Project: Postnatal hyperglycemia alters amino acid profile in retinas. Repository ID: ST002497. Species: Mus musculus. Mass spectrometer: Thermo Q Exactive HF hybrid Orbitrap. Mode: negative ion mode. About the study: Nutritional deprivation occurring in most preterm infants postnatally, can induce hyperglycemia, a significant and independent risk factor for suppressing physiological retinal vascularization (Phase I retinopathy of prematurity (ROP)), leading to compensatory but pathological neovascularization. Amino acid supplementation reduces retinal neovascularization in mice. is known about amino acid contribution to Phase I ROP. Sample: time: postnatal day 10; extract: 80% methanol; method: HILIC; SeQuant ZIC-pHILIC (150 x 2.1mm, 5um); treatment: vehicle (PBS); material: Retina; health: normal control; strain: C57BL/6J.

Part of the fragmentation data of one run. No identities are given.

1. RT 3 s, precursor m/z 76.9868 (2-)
[59.9840, 1.00];[76.9868, 0.05]

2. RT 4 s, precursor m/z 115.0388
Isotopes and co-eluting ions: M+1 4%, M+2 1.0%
[71.0490, 1.00];[115.0388, 0.54];[97.0284, 0.15];[59.0124, 0.09]

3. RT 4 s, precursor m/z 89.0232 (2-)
[89.0232, 1.00];[59.0126, 0.71];[62.1967, 0.07];[59.7905, 0.07];[60.2601, 0.06];[50.9978, 0.06]

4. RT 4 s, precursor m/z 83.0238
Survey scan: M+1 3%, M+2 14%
[83.0239, 1.00];[69.8349, 0.04];[55.6314, 0.04];[74.9140, 0.04];[62.3484, 0.04];[64.6935, 0.04]

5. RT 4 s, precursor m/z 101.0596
[101.0596, 1.00];[57.0083, 0.06];[66.9119, 0.06];[57.0336, 0.05];[62.0257, 0.05]

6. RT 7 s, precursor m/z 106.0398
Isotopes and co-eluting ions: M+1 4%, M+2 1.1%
[106.0399, 1.00];[64.0181, 0.13];[65.0133, 0.11];[96.8262, 0.04];[54.4858, 0.04];[101.1712, 0.03];[62.6779, 0.03];[51.2147, 0.03];[65.0992, 0.03]

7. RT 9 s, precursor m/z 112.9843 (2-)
[68.9945, 1.00];[134.1106, 0.09];[50.9962, 0.08];[91.5544, 0.08];[95.9712, 0.08]

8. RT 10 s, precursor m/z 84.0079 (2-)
[96.4474, 1.00];[59.5214, 0.84];[51.0976, 0.78]

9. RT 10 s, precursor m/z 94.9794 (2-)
[76.9688, 1.00];[94.9794, 0.31]

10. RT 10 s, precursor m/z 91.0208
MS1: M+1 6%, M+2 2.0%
[74.9895, 1.00];[59.9661, 0.13];[91.0207, 0.11];[59.0126, 0.08];[75.9611, 0.05]

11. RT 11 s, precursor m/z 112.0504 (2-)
[112.0505, 1.00];[82.3324, 0.04];[59.8364, 0.04];[52.0856, 0.04];[66.5375, 0.04];[63.6599, 0.04]

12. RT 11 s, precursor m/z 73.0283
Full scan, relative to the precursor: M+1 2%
[73.0283, 1.00];[57.6370, 0.04]

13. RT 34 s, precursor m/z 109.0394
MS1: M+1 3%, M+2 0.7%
[67.0289, 1.00];[109.0399, 0.33];[82.0285, 0.18];[58.0286, 0.10];[59.8992, 0.09]

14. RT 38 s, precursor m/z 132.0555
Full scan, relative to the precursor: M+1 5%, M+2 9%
[67.0294, 1.00];[91.0295, 0.89];[132.0565, 0.50];[105.0452, 0.22]

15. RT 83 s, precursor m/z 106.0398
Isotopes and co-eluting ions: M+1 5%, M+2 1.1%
[106.0398, 1.00];[65.0133, 0.20];[64.0180, 0.18];[67.7511, 0.01]

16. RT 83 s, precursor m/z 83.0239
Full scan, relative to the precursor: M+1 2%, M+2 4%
[83.0239, 1.00];[52.5249, 0.05];[54.1094, 0.04];[67.2934, 0.04];[56.9310, 0.04]

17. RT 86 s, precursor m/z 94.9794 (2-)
[76.9688, 1.00];[94.9795, 0.26]

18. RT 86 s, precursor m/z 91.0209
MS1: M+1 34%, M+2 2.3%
[74.9895, 1.00];[59.9660, 0.13];[75.9608, 0.08];[50.0023, 0.06];[91.0209, 0.06]

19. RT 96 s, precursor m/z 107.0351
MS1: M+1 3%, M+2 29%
[65.0133, 1.00];[107.0353, 0.86];[66.0086, 0.07]

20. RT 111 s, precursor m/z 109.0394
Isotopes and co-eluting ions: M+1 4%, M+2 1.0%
[67.0290, 1.00];[109.0393, 0.31];[55.9818, 0.11];[63.0187, 0.10]

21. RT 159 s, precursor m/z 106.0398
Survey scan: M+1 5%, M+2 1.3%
[106.0399, 1.00];[64.0180, 0.15];[65.0133, 0.14]

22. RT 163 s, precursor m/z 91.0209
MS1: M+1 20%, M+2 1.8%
[74.9895, 1.00];[59.9661, 0.10];[91.0209, 0.09];[75.9610, 0.05];[50.0023, 0.05]

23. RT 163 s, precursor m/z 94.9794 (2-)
[76.9688, 1.00];[94.9794, 0.28]

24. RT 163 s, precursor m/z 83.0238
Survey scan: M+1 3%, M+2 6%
[83.0238, 1.00];[62.6783, 0.10];[59.9076, 0.09];[81.4038, 0.09]

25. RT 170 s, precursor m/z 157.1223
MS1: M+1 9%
[157.1225, 1.00];[81.7856, 0.02];[122.5409, 0.01];[102.7963, 0.01];[142.6712, 0.01];[119.8414, 0.01]

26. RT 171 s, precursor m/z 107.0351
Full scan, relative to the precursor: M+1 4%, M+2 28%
[65.0133, 1.00];[107.0353, 0.68];[66.0085, 0.09]

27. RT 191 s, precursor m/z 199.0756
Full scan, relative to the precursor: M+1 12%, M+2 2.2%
[199.0758, 1.00];[93.0334, 0.45];[123.0443, 0.02];[95.0488, 0.02]

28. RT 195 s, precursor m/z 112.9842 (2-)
[68.9945, 1.00]

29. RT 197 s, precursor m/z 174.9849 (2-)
[112.9842, 1.00];[68.9946, 0.76];[157.1267, 0.12];[134.0349, 0.11];[115.4445, 0.10];[54.0179, 0.09];[156.3049, 0.09];[173.3044, 0.09];[108.2773, 0.09];[70.6316, 0.09]

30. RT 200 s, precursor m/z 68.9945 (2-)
[68.9945, 1.00]

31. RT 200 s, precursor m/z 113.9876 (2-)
[68.9945, 1.00];[69.9979, 0.96];[113.9878, 0.07]

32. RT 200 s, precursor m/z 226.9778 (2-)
[112.9845, 1.00];[68.9945, 0.68];[217.4130, 0.05]

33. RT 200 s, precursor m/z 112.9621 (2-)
[68.9945, 1.00]

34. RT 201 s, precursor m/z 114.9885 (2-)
[68.9945, 1.00]

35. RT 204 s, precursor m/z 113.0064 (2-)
[68.9945, 1.00]

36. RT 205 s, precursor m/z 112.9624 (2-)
[68.9945, 1.00]

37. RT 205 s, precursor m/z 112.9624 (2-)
[68.9945, 1.00]

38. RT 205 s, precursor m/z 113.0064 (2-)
[68.9945, 1.00]

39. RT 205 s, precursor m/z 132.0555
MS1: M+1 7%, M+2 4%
[91.0289, 1.00];[67.0290, 0.87];[132.0558, 0.57];[60.3724, 0.42];[62.2011, 0.37];[50.7131, 0.33];[61.6744, 0.32]

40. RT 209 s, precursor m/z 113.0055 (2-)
[68.9945, 1.00]

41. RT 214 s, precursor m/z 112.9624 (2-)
[68.9945, 1.00]

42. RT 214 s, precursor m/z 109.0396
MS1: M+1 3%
[67.0289, 1.00];[109.0399, 0.63];[52.6010, 0.20];[92.5400, 0.17];[97.2446, 0.17]

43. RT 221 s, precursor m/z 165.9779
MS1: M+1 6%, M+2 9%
[165.9781, 1.00];[134.0059, 0.19];[57.9745, 0.15];[79.9562, 0.14];[102.0337, 0.02]

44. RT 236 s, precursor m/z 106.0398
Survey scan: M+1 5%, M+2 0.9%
[106.0399, 1.00];[65.0133, 0.13];[64.0181, 0.13];[79.0294, 0.01]

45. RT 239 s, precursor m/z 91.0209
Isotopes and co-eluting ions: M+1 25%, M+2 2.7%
[74.9896, 1.00];[59.9659, 0.11];[91.0210, 0.09];[50.0025, 0.05];[75.9611, 0.05]

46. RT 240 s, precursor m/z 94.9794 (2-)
[76.9688, 1.00];[94.9794, 0.25]

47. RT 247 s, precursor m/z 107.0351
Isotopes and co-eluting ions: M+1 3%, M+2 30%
[65.0133, 1.00];[107.0353, 0.70];[66.0086, 0.08]

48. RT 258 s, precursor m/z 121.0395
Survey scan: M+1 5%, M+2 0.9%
[121.0407, 1.00];[62.3371, 0.80];[102.3499, 0.78];[89.2110, 0.74];[92.6742, 0.73]

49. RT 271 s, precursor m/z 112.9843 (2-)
[68.9945, 1.00]

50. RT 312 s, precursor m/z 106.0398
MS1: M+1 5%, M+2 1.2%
[106.0399, 1.00];[65.0133, 0.17];[64.0181, 0.15];[62.9794, 0.01]

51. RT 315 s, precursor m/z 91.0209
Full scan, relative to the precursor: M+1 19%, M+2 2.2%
[74.9896, 1.00];[59.9662, 0.16];[91.0210, 0.11];[50.0025, 0.06]

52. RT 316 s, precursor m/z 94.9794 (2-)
[76.9688, 1.00];[94.9794, 0.26]

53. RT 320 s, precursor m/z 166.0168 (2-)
[166.0170, 1.00];[79.9562, 0.64]

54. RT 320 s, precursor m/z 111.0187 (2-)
[111.0189, 1.00];[102.3485, 0.19];[78.3217, 0.16];[58.6985, 0.15];[61.6536, 0.14]

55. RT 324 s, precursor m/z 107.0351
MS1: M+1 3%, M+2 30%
[65.0133, 1.00];[107.0353, 0.64];[66.0084, 0.09]

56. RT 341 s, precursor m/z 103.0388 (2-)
[57.0333, 1.00];[103.0390, 0.58];[88.3878, 0.08];[60.6178, 0.07];[54.4076, 0.07];[69.6976, 0.07];[63.0540, 0.06]

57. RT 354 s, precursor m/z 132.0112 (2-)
[91.0288, 1.00];[105.0448, 0.58];[93.4529, 0.56];[76.2495, 0.56];[141.2482, 0.54];[122.3297, 0.46];[79.2678, 0.45]

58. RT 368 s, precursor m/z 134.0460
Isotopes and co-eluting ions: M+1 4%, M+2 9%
[134.0461, 1.00];[107.0351, 0.28];[92.0241, 0.06];[65.0131, 0.04];[59.9411, 0.02]

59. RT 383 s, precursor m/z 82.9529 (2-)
[82.9529, 1.00];[66.9579, 0.09];[71.3443, 0.01];[90.2535, 0.01];[75.9379, 0.01];[51.2484, 0.01];[54.5521, 0.01];[56.5681, 0.01]

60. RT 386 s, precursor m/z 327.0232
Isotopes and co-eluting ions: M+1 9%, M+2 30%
[82.9529, 1.00];[213.0816, 0.07];[213.1073, 0.06]
